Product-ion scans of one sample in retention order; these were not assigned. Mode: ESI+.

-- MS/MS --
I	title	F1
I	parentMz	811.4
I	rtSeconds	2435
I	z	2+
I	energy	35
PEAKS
[666.1, 132]
[680.1, 469]
[681.0, 108]
[722.6, 139]
[736.6, 999]
[737.5, 177]
[787.8, 131]
[788.6, 106]
[1164.5, 207]
[1165.6, 98]

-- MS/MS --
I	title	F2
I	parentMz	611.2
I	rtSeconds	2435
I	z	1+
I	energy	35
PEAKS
[195.1, 114]
[366.2, 116]
[397.3, 443]
[398.3, 999]
[399.3, 145]
[437.2, 138]
[448.2, 425]
[449.2, 963]
[450.3, 178]
[578.2, 366]

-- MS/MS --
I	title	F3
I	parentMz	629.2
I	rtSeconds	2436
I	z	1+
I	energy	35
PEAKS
[223.2, 308]
[224.0, 305]
[355.9, 304]
[370.9, 490]
[372.0, 999]
[548.7, 303]
[593.5, 630]
[610.3, 713]
[611.4, 671]
[613.6, 329]

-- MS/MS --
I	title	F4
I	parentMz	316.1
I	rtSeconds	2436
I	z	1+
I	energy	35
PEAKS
[161.4, 286]
[260.9, 999]
[275.0, 457]
[279.0, 302]
[280.0, 317]
[288.4, 257]
[297.5, 485]
[298.3, 716]
[300.3, 294]
[307.9, 464]

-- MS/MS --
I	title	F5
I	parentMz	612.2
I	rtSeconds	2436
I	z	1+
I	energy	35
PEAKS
[195.1, 130]
[397.2, 354]
[398.3, 703]
[399.3, 878]
[438.2, 163]
[448.2, 170]
[449.2, 685]
[450.2, 999]
[451.2, 145]
[579.3, 431]

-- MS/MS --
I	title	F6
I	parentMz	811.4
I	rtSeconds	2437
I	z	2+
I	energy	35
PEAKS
[666.1, 111]
[680.1, 536]
[681.0, 73]
[722.7, 115]
[736.6, 999]
[737.5, 139]
[787.8, 73]
[788.6, 131]
[1164.5, 164]
[1165.5, 110]

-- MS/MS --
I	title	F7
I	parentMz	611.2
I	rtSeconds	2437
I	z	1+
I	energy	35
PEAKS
[195.1, 109]
[366.3, 108]
[397.2, 471]
[398.2, 991]
[399.3, 151]
[437.2, 169]
[448.2, 436]
[449.2, 999]
[450.1, 129]
[578.3, 360]

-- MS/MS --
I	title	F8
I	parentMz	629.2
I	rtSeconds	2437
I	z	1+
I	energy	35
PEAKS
[223.4, 292]
[356.0, 370]
[371.0, 499]
[372.0, 916]
[446.0, 422]
[549.3, 999]
[610.5, 560]
[611.4, 417]
[613.6, 453]
[617.2, 280]

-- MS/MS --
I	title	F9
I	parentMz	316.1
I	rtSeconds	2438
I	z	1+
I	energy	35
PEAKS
[251.2, 189]
[261.0, 410]
[273.0, 275]
[274.5, 190]
[278.9, 130]
[288.3, 199]
[298.1, 999]
[300.2, 161]
[307.9, 196]
[308.9, 224]

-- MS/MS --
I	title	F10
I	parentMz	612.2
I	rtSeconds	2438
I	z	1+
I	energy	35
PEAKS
[195.1, 103]
[397.3, 282]
[398.3, 586]
[399.2, 759]
[438.2, 132]
[448.2, 132]
[449.2, 505]
[450.2, 999]
[451.3, 103]
[579.3, 325]

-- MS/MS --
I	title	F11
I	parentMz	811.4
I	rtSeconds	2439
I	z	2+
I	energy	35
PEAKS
[666.0, 117]
[680.1, 492]
[681.0, 114]
[723.1, 89]
[736.6, 999]
[737.5, 213]
[788.1, 210]
[1065.4, 92]
[1164.5, 179]
[1165.5, 101]

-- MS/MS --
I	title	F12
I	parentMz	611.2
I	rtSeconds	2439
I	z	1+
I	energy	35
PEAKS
[195.0, 96]
[366.3, 119]
[397.2, 457]
[398.2, 962]
[399.3, 151]
[437.2, 136]
[448.2, 396]
[449.2, 999]
[450.3, 154]
[578.2, 311]

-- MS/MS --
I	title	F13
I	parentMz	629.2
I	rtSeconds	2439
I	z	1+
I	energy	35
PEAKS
[223.1, 329]
[356.1, 368]
[370.9, 614]
[371.9, 464]
[445.9, 364]
[549.4, 999]
[593.0, 547]
[610.3, 609]
[611.2, 408]
[613.9, 351]

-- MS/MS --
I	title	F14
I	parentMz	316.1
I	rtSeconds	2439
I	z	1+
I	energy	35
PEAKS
[260.9, 943]
[270.2, 259]
[272.8, 481]
[274.1, 314]
[279.0, 305]
[280.2, 320]
[288.3, 327]
[297.4, 447]
[298.2, 999]
[307.1, 259]

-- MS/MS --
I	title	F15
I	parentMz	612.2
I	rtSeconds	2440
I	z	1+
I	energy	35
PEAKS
[195.1, 135]
[367.2, 133]
[397.2, 293]
[398.2, 664]
[399.2, 880]
[438.2, 142]
[448.2, 150]
[449.2, 642]
[450.2, 999]
[579.3, 393]

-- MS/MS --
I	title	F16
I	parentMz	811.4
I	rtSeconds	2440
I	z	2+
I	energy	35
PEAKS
[666.6, 76]
[679.9, 298]
[680.6, 240]
[722.6, 99]
[736.6, 999]
[737.5, 146]
[788.1, 172]
[1065.5, 83]
[1164.5, 150]
[1165.6, 95]

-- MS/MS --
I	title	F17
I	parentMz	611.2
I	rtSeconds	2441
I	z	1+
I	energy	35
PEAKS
[195.1, 139]
[366.2, 149]
[397.2, 472]
[398.2, 999]
[399.3, 123]
[437.2, 159]
[448.3, 509]
[449.2, 920]
[450.2, 197]
[578.3, 324]

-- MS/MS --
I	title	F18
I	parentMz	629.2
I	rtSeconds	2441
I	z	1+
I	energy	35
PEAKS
[355.4, 394]
[356.3, 260]
[371.1, 599]
[372.1, 556]
[415.4, 256]
[549.4, 999]
[582.8, 290]
[593.2, 402]
[610.6, 459]
[613.8, 282]

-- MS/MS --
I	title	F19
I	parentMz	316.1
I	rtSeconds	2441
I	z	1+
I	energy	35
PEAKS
[207.1, 386]
[261.0, 999]
[273.0, 674]
[279.1, 402]
[286.9, 334]
[294.4, 707]
[297.7, 883]
[298.4, 641]
[307.9, 859]
[308.8, 756]

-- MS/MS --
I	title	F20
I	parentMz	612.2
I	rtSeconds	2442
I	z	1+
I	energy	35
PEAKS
[367.3, 112]
[397.3, 289]
[398.3, 636]
[399.3, 838]
[438.2, 145]
[448.2, 182]
[449.2, 574]
[450.2, 999]
[451.2, 123]
[579.3, 460]

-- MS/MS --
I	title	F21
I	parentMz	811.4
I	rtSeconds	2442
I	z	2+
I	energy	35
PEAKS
[666.1, 147]
[680.1, 506]
[681.1, 111]
[722.7, 143]
[736.6, 999]
[737.5, 213]
[788.3, 195]
[793.2, 73]
[1164.6, 148]
[1165.5, 110]

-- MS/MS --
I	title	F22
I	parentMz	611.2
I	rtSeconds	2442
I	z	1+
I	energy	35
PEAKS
[195.2, 155]
[366.3, 151]
[397.3, 513]
[398.3, 999]
[399.2, 131]
[437.3, 113]
[448.3, 453]
[449.3, 972]
[450.3, 128]
[578.3, 328]

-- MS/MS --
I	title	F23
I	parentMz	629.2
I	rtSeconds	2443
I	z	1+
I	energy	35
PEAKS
[356.0, 552]
[371.2, 196]
[371.9, 707]
[445.3, 259]
[446.0, 377]
[548.1, 367]
[549.4, 999]
[593.7, 441]
[610.4, 309]
[611.2, 592]

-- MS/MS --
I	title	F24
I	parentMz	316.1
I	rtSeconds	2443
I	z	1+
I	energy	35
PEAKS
[260.2, 317]
[261.1, 679]
[273.2, 394]
[279.1, 393]
[288.2, 446]
[297.4, 726]
[298.2, 999]
[307.4, 411]
[308.3, 490]
[309.2, 378]

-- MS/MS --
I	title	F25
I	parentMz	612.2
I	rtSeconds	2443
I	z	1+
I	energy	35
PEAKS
[195.1, 117]
[397.3, 301]
[398.3, 663]
[399.3, 827]
[438.3, 148]
[448.3, 174]
[449.3, 578]
[450.2, 999]
[451.2, 112]
[579.3, 369]

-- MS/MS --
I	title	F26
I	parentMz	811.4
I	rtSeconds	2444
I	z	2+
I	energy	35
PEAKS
[666.1, 124]
[679.8, 254]
[680.5, 273]
[736.6, 999]
[737.6, 145]
[788.1, 192]
[1065.5, 66]
[1164.5, 180]
[1165.6, 80]
[1221.5, 67]

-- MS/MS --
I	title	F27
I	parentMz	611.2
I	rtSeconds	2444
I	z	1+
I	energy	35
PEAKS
[195.2, 119]
[366.2, 146]
[397.2, 516]
[398.2, 956]
[399.2, 137]
[437.2, 130]
[448.2, 441]
[449.2, 999]
[450.3, 215]
[578.2, 327]

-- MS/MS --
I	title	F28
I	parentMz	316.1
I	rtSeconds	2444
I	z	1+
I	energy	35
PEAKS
[223.9, 144]
[255.2, 141]
[260.9, 418]
[274.2, 239]
[279.0, 146]
[294.1, 109]
[294.9, 153]
[298.0, 999]
[300.1, 151]
[308.6, 132]

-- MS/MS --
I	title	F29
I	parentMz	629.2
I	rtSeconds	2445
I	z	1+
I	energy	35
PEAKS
[355.2, 185]
[356.2, 123]
[370.8, 220]
[372.0, 315]
[548.2, 278]
[549.4, 999]
[593.4, 138]
[610.2, 352]
[611.3, 294]
[614.6, 162]

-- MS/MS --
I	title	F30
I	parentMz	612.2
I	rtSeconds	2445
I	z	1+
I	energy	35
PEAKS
[367.3, 112]
[397.3, 357]
[398.3, 623]
[399.3, 789]
[438.2, 125]
[448.2, 147]
[449.2, 588]
[450.3, 999]
[451.3, 123]
[579.3, 405]

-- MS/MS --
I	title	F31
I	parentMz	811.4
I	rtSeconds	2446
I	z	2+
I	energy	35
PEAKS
[666.1, 110]
[679.8, 272]
[680.5, 295]
[722.4, 76]
[723.1, 80]
[736.6, 999]
[737.6, 146]
[788.1, 176]
[1164.5, 153]
[1165.6, 102]

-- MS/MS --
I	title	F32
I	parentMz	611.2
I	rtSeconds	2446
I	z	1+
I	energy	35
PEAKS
[195.1, 147]
[366.2, 127]
[397.2, 412]
[398.2, 984]
[399.2, 166]
[437.1, 164]
[448.2, 406]
[449.2, 999]
[450.2, 158]
[578.2, 345]

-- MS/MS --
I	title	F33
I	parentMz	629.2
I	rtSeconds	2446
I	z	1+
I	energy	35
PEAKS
[223.2, 147]
[356.2, 141]
[371.0, 238]
[372.0, 399]
[446.0, 161]
[548.3, 161]
[549.4, 999]
[593.8, 146]
[610.1, 150]
[611.3, 479]

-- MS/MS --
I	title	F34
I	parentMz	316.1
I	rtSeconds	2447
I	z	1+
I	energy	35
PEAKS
[261.0, 999]
[273.0, 280]
[274.2, 263]
[286.2, 361]
[294.5, 391]
[297.3, 884]
[298.2, 396]
[300.3, 517]
[307.4, 290]
[308.2, 316]

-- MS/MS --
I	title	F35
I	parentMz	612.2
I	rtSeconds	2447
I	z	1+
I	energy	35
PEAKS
[367.4, 117]
[369.2, 103]
[397.2, 370]
[398.2, 766]
[399.2, 966]
[438.2, 159]
[448.2, 168]
[449.2, 629]
[450.3, 999]
[579.2, 543]

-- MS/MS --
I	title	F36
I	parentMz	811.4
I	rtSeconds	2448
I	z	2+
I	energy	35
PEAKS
[666.0, 136]
[680.1, 450]
[681.0, 102]
[722.6, 105]
[736.6, 999]
[737.6, 207]
[788.2, 194]
[1164.6, 141]
[1165.6, 73]
[1221.6, 69]

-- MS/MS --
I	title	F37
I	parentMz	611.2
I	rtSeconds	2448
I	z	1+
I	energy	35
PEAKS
[195.1, 124]
[366.2, 93]
[397.3, 392]
[398.3, 924]
[399.3, 153]
[437.2, 136]
[448.2, 422]
[449.2, 999]
[450.3, 149]
[578.3, 319]

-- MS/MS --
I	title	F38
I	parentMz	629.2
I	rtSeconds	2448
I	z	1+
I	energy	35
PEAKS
[355.2, 235]
[356.2, 191]
[371.0, 172]
[372.0, 328]
[548.4, 377]
[549.4, 999]
[582.9, 182]
[593.8, 232]
[610.3, 305]
[611.4, 364]

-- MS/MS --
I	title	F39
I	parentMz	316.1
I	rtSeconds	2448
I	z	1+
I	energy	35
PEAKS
[261.0, 999]
[273.2, 459]
[286.3, 204]
[288.1, 253]
[297.3, 682]
[298.2, 500]
[300.2, 362]
[306.4, 221]
[307.6, 410]
[308.6, 249]

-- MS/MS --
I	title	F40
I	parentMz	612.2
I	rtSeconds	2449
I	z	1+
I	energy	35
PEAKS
[195.1, 107]
[397.2, 390]
[398.3, 596]
[399.3, 801]
[437.3, 120]
[438.2, 132]
[448.2, 172]
[449.2, 574]
[450.2, 999]
[579.3, 387]

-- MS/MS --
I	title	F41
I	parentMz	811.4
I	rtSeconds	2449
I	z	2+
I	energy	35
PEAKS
[666.1, 123]
[679.9, 262]
[680.5, 344]
[722.7, 101]
[736.6, 999]
[737.6, 165]
[787.9, 108]
[788.6, 109]
[1164.6, 157]
[1165.5, 120]

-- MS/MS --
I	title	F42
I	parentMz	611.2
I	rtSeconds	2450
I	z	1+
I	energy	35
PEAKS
[195.1, 144]
[366.2, 123]
[397.3, 467]
[398.3, 999]
[399.4, 157]
[437.2, 123]
[448.2, 444]
[449.2, 959]
[450.3, 137]
[578.3, 366]

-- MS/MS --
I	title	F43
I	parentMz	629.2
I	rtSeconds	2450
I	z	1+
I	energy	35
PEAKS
[356.1, 193]
[371.0, 208]
[372.1, 317]
[445.9, 171]
[548.2, 242]
[549.4, 999]
[583.3, 105]
[593.5, 118]
[610.2, 166]
[611.1, 285]

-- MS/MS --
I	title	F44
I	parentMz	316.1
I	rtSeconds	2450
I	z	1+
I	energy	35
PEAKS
[224.1, 159]
[261.0, 338]
[273.3, 215]
[287.8, 151]
[289.0, 225]
[294.3, 201]
[297.8, 999]
[300.3, 184]
[307.9, 405]
[308.8, 144]

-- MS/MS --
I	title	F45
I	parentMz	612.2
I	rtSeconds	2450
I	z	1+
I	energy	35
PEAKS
[397.2, 350]
[398.2, 628]
[399.2, 926]
[400.3, 118]
[438.1, 141]
[448.3, 202]
[449.2, 588]
[450.2, 999]
[451.3, 121]
[579.2, 463]

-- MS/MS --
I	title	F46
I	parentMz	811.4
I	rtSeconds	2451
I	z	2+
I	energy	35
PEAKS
[666.1, 169]
[680.1, 759]
[681.0, 164]
[722.7, 194]
[736.3, 912]
[737.0, 999]
[788.1, 309]
[793.7, 147]
[1164.6, 252]
[1165.6, 172]

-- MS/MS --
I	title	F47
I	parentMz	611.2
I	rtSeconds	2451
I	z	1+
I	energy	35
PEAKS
[195.1, 104]
[369.2, 115]
[397.2, 401]
[398.2, 999]
[399.3, 146]
[437.2, 123]
[448.1, 420]
[449.2, 934]
[450.3, 154]
[578.3, 362]

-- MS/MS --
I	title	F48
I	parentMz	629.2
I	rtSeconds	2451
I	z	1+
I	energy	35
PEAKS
[356.1, 168]
[371.0, 115]
[372.0, 270]
[446.1, 90]
[538.0, 93]
[548.2, 182]
[549.4, 999]
[610.3, 146]
[611.2, 189]
[616.8, 102]

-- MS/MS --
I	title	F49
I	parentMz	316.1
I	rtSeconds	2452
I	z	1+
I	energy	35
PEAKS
[224.0, 171]
[260.9, 331]
[273.1, 210]
[280.1, 161]
[287.9, 198]
[294.1, 246]
[294.8, 185]
[297.8, 999]
[300.2, 202]
[308.5, 560]

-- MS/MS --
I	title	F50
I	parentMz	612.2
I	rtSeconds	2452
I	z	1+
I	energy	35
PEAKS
[195.2, 122]
[397.3, 392]
[398.3, 632]
[399.2, 750]
[437.3, 99]
[438.2, 127]
[448.3, 165]
[449.2, 624]
[450.2, 999]
[579.3, 370]

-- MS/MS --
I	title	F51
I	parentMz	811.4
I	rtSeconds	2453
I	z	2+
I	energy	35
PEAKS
[666.1, 200]
[680.1, 684]
[681.0, 161]
[723.0, 167]
[736.3, 954]
[737.0, 999]
[788.1, 252]
[793.2, 112]
[1164.5, 239]
[1165.5, 207]

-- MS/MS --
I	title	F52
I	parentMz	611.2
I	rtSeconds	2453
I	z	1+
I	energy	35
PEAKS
[195.2, 142]
[366.2, 130]
[397.2, 433]
[398.2, 999]
[399.3, 137]
[437.2, 134]
[448.2, 481]
[449.2, 976]
[450.3, 164]
[578.2, 298]

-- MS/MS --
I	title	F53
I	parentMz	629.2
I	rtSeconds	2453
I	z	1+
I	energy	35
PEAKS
[355.1, 143]
[356.1, 126]
[371.0, 227]
[372.0, 170]
[446.0, 163]
[548.3, 228]
[549.4, 999]
[593.7, 135]
[610.6, 218]
[611.3, 172]

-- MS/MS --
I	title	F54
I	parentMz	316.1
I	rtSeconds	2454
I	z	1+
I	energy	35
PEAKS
[224.1, 190]
[261.1, 409]
[273.0, 180]
[279.1, 201]
[294.2, 276]
[297.5, 189]
[298.3, 999]
[300.2, 387]
[307.2, 220]
[308.1, 336]

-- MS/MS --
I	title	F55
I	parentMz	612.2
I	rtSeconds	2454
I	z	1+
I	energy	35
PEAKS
[195.1, 116]
[397.2, 340]
[398.2, 659]
[399.2, 969]
[438.2, 124]
[448.2, 189]
[449.2, 659]
[450.2, 999]
[451.3, 110]
[579.3, 420]

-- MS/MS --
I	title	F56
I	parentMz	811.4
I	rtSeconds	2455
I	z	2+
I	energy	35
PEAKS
[666.1, 118]
[679.9, 295]
[680.6, 288]
[722.7, 136]
[736.6, 999]
[737.5, 155]
[788.2, 196]
[793.6, 80]
[1164.5, 140]
[1165.6, 90]

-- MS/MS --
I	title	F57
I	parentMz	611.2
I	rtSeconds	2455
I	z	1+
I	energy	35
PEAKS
[195.2, 128]
[366.2, 135]
[397.2, 389]
[398.2, 999]
[399.3, 154]
[437.3, 120]
[448.1, 445]
[449.2, 950]
[450.2, 146]
[578.3, 301]

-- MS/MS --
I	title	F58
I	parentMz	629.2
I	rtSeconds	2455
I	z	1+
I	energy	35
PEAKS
[223.2, 72]
[356.0, 88]
[371.3, 116]
[372.0, 252]
[548.4, 287]
[549.4, 999]
[593.2, 79]
[610.5, 253]
[611.6, 93]
[612.9, 113]

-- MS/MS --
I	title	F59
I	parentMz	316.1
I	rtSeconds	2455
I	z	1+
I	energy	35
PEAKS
[223.9, 226]
[261.1, 370]
[273.0, 304]
[274.1, 202]
[286.3, 246]
[288.3, 322]
[294.3, 241]
[297.5, 555]
[298.2, 999]
[307.2, 308]

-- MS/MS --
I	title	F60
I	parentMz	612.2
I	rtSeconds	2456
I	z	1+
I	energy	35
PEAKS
[195.0, 120]
[397.2, 329]
[398.2, 612]
[399.2, 939]
[438.2, 155]
[448.3, 239]
[449.2, 538]
[450.2, 999]
[451.4, 144]
[579.2, 356]

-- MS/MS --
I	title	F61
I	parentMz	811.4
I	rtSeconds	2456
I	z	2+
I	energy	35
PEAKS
[666.1, 186]
[680.1, 824]
[681.1, 168]
[722.5, 149]
[736.4, 933]
[737.1, 999]
[788.2, 309]
[801.8, 138]
[1164.5, 256]
[1165.5, 162]

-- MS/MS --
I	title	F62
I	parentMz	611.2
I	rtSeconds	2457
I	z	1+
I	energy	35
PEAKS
[195.2, 134]
[369.3, 98]
[397.3, 383]
[398.3, 999]
[399.3, 153]
[437.2, 150]
[448.2, 414]
[449.2, 918]
[450.3, 160]
[578.3, 316]

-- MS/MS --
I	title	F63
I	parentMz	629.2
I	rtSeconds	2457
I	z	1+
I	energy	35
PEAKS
[223.1, 98]
[355.3, 112]
[371.1, 142]
[372.0, 126]
[446.0, 133]
[548.3, 334]
[549.3, 999]
[593.5, 278]
[610.2, 103]
[611.2, 138]

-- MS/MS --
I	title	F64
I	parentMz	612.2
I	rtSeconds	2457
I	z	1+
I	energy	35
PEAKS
[367.3, 144]
[397.2, 370]
[398.2, 706]
[399.2, 971]
[438.3, 148]
[448.2, 164]
[449.3, 605]
[450.2, 999]
[451.3, 143]
[579.3, 420]

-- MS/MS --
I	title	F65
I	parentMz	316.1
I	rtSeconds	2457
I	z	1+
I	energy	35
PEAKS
[260.9, 908]
[270.3, 398]
[273.1, 634]
[286.9, 758]
[288.3, 372]
[294.5, 657]
[297.7, 999]
[298.5, 394]
[300.2, 361]
[308.2, 553]

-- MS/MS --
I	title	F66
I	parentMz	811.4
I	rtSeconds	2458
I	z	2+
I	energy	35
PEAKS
[666.1, 196]
[680.1, 790]
[722.7, 182]
[736.3, 810]
[737.0, 999]
[788.1, 286]
[793.4, 106]
[1065.4, 105]
[1164.5, 243]
[1165.6, 173]

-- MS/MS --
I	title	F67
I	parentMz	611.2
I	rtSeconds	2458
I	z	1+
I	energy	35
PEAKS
[195.1, 132]
[366.3, 99]
[397.3, 359]
[398.3, 973]
[399.2, 157]
[437.2, 127]
[448.3, 453]
[449.2, 999]
[450.2, 154]
[578.2, 372]

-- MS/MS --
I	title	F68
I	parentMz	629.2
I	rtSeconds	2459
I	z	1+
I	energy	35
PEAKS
[370.8, 194]
[371.9, 200]
[429.3, 100]
[446.0, 140]
[548.4, 276]
[549.4, 999]
[593.7, 110]
[610.3, 115]
[611.3, 176]
[613.9, 112]

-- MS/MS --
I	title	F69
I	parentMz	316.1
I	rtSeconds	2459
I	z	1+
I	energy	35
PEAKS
[261.1, 170]
[272.9, 165]
[274.1, 129]
[294.8, 169]
[298.1, 999]
[299.1, 218]
[300.1, 100]
[308.6, 527]
[309.3, 94]
[314.0, 105]

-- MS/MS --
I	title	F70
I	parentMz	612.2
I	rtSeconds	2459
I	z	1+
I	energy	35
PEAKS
[195.1, 132]
[397.3, 349]
[398.3, 664]
[399.3, 819]
[437.2, 111]
[438.3, 115]
[448.2, 156]
[449.2, 560]
[450.2, 999]
[579.2, 391]

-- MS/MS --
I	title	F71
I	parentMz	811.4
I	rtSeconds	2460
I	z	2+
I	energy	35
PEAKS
[666.0, 119]
[680.1, 516]
[681.0, 115]
[722.6, 133]
[736.6, 999]
[737.5, 216]
[788.1, 192]
[793.2, 66]
[1164.6, 199]
[1165.5, 108]

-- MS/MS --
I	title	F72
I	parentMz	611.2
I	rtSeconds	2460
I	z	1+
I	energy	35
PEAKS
[195.1, 118]
[366.2, 108]
[397.2, 456]
[398.2, 961]
[399.3, 167]
[437.2, 124]
[448.2, 465]
[449.2, 999]
[450.3, 160]
[578.3, 365]

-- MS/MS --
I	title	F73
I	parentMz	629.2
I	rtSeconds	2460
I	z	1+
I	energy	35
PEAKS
[223.1, 129]
[355.2, 115]
[356.1, 125]
[371.0, 116]
[372.0, 154]
[548.8, 707]
[549.5, 999]
[593.6, 159]
[610.4, 241]
[611.3, 254]

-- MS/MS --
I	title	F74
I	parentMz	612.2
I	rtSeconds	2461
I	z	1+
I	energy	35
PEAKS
[397.3, 340]
[398.3, 633]
[399.3, 934]
[400.2, 131]
[438.2, 161]
[448.2, 165]
[449.2, 607]
[450.2, 999]
[451.2, 130]
[579.3, 433]

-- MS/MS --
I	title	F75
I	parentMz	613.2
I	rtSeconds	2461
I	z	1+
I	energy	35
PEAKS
[397.3, 185]
[398.2, 483]
[399.3, 633]
[400.2, 653]
[448.2, 999]
[449.3, 259]
[450.2, 680]
[451.3, 848]
[580.4, 350]
[595.2, 159]

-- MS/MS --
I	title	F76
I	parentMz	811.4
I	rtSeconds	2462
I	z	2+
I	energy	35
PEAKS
[666.0, 107]
[680.1, 490]
[681.0, 90]
[722.6, 126]
[736.6, 999]
[737.4, 136]
[788.1, 159]
[1065.5, 88]
[1164.5, 154]
[1165.6, 98]

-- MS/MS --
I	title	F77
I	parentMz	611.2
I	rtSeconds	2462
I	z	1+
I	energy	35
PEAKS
[195.2, 130]
[366.3, 118]
[397.2, 458]
[398.2, 999]
[399.3, 139]
[437.2, 149]
[448.2, 412]
[449.2, 900]
[450.2, 184]
[578.3, 288]

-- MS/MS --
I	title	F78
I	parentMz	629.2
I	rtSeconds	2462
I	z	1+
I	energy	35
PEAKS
[224.0, 87]
[355.1, 217]
[356.1, 167]
[371.1, 163]
[372.0, 195]
[548.3, 288]
[549.3, 999]
[592.9, 90]
[610.2, 205]
[611.2, 324]

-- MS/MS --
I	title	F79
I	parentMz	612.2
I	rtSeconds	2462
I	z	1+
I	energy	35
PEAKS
[367.2, 123]
[397.3, 350]
[398.2, 781]
[399.2, 865]
[438.2, 134]
[448.2, 185]
[449.3, 632]
[450.2, 999]
[451.3, 169]
[579.2, 432]

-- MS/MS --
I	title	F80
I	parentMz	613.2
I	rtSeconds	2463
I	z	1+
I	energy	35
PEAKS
[397.2, 185]
[398.2, 536]
[399.2, 556]
[400.3, 668]
[448.2, 999]
[449.2, 293]
[450.3, 754]
[451.2, 812]
[580.3, 404]
[594.4, 144]

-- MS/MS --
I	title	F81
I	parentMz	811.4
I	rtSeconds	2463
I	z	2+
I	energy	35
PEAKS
[665.8, 84]
[679.8, 291]
[680.6, 342]
[723.1, 100]
[736.6, 999]
[737.5, 218]
[788.2, 163]
[793.2, 86]
[1164.5, 166]
[1165.6, 120]

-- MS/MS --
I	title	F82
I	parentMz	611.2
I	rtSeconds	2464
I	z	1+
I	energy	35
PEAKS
[195.1, 137]
[366.2, 125]
[397.2, 467]
[398.3, 999]
[399.3, 138]
[437.2, 145]
[448.2, 447]
[449.2, 973]
[450.3, 149]
[578.2, 309]

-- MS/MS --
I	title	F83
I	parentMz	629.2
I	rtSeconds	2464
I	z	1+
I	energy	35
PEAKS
[356.1, 133]
[371.1, 140]
[371.9, 215]
[444.9, 86]
[463.3, 84]
[548.4, 361]
[549.4, 999]
[593.9, 122]
[610.5, 294]
[611.3, 171]

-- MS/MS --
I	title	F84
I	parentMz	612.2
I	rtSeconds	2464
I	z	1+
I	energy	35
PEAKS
[195.1, 112]
[196.1, 92]
[397.2, 335]
[398.3, 626]
[399.3, 830]
[448.2, 156]
[449.2, 591]
[450.3, 999]
[451.2, 117]
[579.2, 413]

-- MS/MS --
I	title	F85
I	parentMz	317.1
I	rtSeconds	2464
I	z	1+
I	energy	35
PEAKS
[223.2, 175]
[261.0, 610]
[271.2, 361]
[273.2, 199]
[274.2, 140]
[296.3, 137]
[298.4, 464]
[299.1, 309]
[301.5, 281]
[309.5, 999]

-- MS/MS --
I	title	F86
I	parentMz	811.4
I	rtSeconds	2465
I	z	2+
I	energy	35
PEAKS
[665.8, 130]
[680.1, 792]
[722.7, 187]
[736.4, 999]
[737.0, 912]
[787.9, 137]
[788.6, 157]
[793.2, 134]
[1164.5, 266]
[1165.5, 165]

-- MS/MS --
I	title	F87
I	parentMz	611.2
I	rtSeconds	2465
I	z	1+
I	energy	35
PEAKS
[195.1, 117]
[366.3, 115]
[397.2, 386]
[398.2, 925]
[399.3, 125]
[437.2, 140]
[448.2, 417]
[449.2, 999]
[450.3, 107]
[578.3, 264]

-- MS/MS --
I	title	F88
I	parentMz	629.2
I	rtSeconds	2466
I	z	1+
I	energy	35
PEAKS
[267.0, 95]
[356.1, 113]
[371.0, 185]
[372.0, 242]
[446.0, 124]
[548.3, 353]
[549.3, 999]
[610.4, 160]
[611.5, 161]
[613.8, 152]

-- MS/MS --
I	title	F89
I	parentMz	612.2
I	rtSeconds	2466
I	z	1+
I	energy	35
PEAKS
[369.2, 112]
[397.2, 346]
[398.2, 696]
[399.2, 869]
[437.2, 116]
[438.3, 121]
[448.1, 193]
[449.3, 749]
[450.2, 999]
[579.3, 420]

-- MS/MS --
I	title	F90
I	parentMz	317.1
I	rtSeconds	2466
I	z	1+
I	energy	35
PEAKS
[223.2, 281]
[260.9, 421]
[271.3, 178]
[273.0, 168]
[276.2, 125]
[298.4, 278]
[299.2, 294]
[301.5, 398]
[308.3, 131]
[309.4, 999]

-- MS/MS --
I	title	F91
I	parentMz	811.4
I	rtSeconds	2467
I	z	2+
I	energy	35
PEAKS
[666.5, 86]
[680.1, 529]
[681.0, 83]
[723.2, 91]
[736.6, 999]
[737.4, 155]
[788.1, 221]
[793.3, 74]
[1164.5, 158]
[1165.6, 93]

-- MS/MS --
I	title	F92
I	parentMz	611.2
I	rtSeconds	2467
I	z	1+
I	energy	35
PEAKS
[195.1, 142]
[366.2, 136]
[397.4, 509]
[398.3, 999]
[399.3, 146]
[437.2, 165]
[448.2, 395]
[449.3, 976]
[450.3, 174]
[578.2, 387]

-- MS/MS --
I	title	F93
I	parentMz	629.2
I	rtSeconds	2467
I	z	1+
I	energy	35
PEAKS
[355.2, 137]
[371.0, 326]
[372.0, 254]
[446.0, 185]
[548.3, 230]
[549.3, 999]
[593.2, 165]
[610.3, 151]
[611.3, 202]
[613.4, 169]

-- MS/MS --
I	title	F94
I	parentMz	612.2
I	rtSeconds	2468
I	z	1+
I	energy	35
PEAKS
[195.0, 129]
[196.0, 104]
[397.2, 295]
[398.2, 511]
[399.2, 773]
[438.2, 113]
[448.2, 136]
[449.2, 511]
[450.2, 999]
[579.3, 378]

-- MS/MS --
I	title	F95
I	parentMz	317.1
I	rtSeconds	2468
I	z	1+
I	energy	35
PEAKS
[223.0, 321]
[245.2, 153]
[261.0, 510]
[273.1, 221]
[298.6, 152]
[299.3, 424]
[301.2, 207]
[301.8, 160]
[309.0, 999]
[309.6, 340]

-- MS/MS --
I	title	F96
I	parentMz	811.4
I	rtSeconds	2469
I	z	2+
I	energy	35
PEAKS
[666.1, 116]
[679.9, 291]
[680.6, 286]
[722.7, 112]
[736.6, 999]
[737.5, 202]
[788.1, 188]
[1065.6, 78]
[1164.5, 149]
[1165.5, 109]

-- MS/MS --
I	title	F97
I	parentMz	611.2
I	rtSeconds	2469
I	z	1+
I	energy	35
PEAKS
[195.1, 138]
[369.2, 110]
[397.2, 565]
[398.2, 999]
[399.3, 152]
[437.2, 137]
[448.2, 478]
[449.2, 997]
[450.2, 150]
[578.3, 295]

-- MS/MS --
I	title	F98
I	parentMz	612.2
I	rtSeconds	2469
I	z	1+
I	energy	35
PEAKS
[195.2, 119]
[397.3, 283]
[398.3, 655]
[399.3, 878]
[438.2, 139]
[448.3, 166]
[449.3, 645]
[450.3, 999]
[451.3, 123]
[579.3, 384]

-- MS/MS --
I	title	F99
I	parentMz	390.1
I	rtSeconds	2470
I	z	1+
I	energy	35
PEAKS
[137.1, 283]
[251.1, 193]
[308.2, 489]
[326.5, 196]
[334.0, 172]
[354.1, 195]
[371.4, 490]
[372.4, 999]
[375.0, 357]
[380.9, 189]

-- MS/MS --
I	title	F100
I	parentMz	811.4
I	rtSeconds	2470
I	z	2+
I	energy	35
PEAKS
[666.0, 182]
[680.1, 766]
[681.0, 152]
[722.6, 208]
[736.3, 864]
[737.0, 999]
[788.1, 351]
[793.7, 129]
[1164.6, 242]
[1165.6, 135]

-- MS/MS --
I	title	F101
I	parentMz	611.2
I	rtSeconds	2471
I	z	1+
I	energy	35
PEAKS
[195.0, 132]
[366.3, 121]
[397.2, 454]
[398.3, 999]
[399.2, 108]
[437.2, 133]
[448.2, 355]
[449.2, 912]
[450.2, 142]
[578.2, 370]

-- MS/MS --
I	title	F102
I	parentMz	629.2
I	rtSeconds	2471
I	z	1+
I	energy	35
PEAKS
[355.2, 176]
[356.2, 164]
[371.0, 200]
[372.0, 506]
[548.8, 669]
[549.5, 999]
[593.2, 267]
[610.3, 528]
[611.4, 298]
[613.8, 225]

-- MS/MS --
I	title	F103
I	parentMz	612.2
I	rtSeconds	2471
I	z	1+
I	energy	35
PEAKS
[195.1, 125]
[366.3, 104]
[397.3, 343]
[398.2, 594]
[399.2, 876]
[438.3, 119]
[448.1, 162]
[449.2, 585]
[450.2, 999]
[579.2, 390]

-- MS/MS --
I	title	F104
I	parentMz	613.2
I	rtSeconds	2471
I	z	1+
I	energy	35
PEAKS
[397.2, 179]
[398.2, 578]
[399.2, 607]
[400.2, 682]
[401.3, 134]
[448.2, 999]
[449.2, 270]
[450.2, 514]
[451.3, 714]
[580.2, 386]

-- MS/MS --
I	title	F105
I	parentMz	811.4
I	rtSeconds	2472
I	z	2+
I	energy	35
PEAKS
[666.5, 89]
[680.2, 480]
[723.1, 73]
[736.6, 999]
[737.5, 210]
[787.9, 102]
[788.8, 157]
[1065.5, 80]
[1164.5, 162]
[1165.5, 83]

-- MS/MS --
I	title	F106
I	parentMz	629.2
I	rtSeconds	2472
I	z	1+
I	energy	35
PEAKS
[371.0, 274]
[372.0, 342]
[415.1, 190]
[446.0, 208]
[548.6, 227]
[549.4, 999]
[593.8, 243]
[610.3, 334]
[611.4, 410]
[613.9, 241]

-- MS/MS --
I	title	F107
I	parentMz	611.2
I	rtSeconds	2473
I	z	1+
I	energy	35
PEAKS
[195.1, 147]
[366.2, 110]
[397.2, 423]
[398.2, 936]
[399.1, 128]
[437.1, 108]
[448.2, 415]
[449.2, 999]
[450.3, 142]
[578.3, 275]

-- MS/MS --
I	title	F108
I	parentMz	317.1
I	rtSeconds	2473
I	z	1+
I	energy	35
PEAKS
[223.2, 479]
[261.0, 880]
[271.4, 265]
[294.8, 304]
[298.5, 383]
[299.2, 294]
[300.8, 317]
[301.6, 372]
[309.0, 866]
[309.7, 999]

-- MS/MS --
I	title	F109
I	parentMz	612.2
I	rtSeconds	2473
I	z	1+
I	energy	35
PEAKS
[195.0, 110]
[367.2, 112]
[397.3, 347]
[398.3, 595]
[399.2, 911]
[438.2, 157]
[448.2, 129]
[449.2, 659]
[450.2, 999]
[579.3, 437]

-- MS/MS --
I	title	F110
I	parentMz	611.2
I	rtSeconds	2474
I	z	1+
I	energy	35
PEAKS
[195.1, 132]
[366.3, 118]
[397.3, 423]
[398.3, 963]
[399.3, 132]
[437.2, 117]
[448.2, 411]
[449.2, 999]
[450.3, 185]
[578.3, 342]

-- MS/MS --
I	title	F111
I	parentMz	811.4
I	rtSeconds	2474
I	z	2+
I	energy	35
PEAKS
[666.1, 116]
[680.1, 491]
[681.0, 90]
[722.6, 134]
[736.6, 999]
[737.5, 175]
[788.0, 197]
[793.2, 98]
[1164.6, 167]
[1165.5, 106]

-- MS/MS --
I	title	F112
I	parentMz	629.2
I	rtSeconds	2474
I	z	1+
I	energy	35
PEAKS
[371.3, 312]
[372.1, 392]
[415.3, 167]
[548.4, 391]
[549.4, 999]
[586.7, 174]
[593.5, 204]
[610.5, 687]
[611.3, 267]
[613.8, 168]

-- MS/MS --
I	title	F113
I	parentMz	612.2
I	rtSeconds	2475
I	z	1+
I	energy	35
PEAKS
[367.2, 119]
[397.3, 363]
[398.3, 662]
[399.2, 864]
[438.2, 130]
[448.2, 197]
[449.3, 636]
[450.2, 999]
[451.3, 130]
[579.3, 340]

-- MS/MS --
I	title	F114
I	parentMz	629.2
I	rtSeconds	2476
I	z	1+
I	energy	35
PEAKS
[355.9, 146]
[371.1, 233]
[372.1, 388]
[445.9, 130]
[548.4, 318]
[549.4, 999]
[583.0, 164]
[593.7, 340]
[610.4, 670]
[611.5, 285]

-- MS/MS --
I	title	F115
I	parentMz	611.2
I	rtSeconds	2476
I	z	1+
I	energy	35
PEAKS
[195.1, 159]
[366.2, 114]
[397.2, 433]
[398.2, 942]
[399.3, 156]
[437.1, 144]
[448.2, 512]
[449.2, 999]
[450.3, 149]
[578.3, 331]

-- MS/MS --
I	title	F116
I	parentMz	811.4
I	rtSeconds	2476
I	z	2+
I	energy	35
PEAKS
[666.1, 156]
[680.1, 507]
[681.1, 110]
[722.6, 125]
[736.6, 999]
[737.5, 186]
[787.9, 120]
[788.6, 117]
[1164.5, 168]
[1165.6, 97]

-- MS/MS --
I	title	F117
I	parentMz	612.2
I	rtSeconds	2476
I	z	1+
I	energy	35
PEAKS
[195.1, 130]
[397.3, 279]
[398.3, 571]
[399.2, 861]
[438.3, 124]
[448.3, 204]
[449.2, 614]
[450.2, 999]
[451.3, 122]
[579.3, 354]

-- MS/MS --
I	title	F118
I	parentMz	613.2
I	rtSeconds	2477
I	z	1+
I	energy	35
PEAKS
[397.3, 161]
[398.3, 519]
[399.3, 446]
[400.2, 609]
[438.2, 129]
[448.3, 999]
[449.3, 197]
[450.3, 642]
[451.2, 829]
[580.3, 327]

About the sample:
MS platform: LTQ-FT (Thermo Fisher Scientific)
Run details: blank injection
Data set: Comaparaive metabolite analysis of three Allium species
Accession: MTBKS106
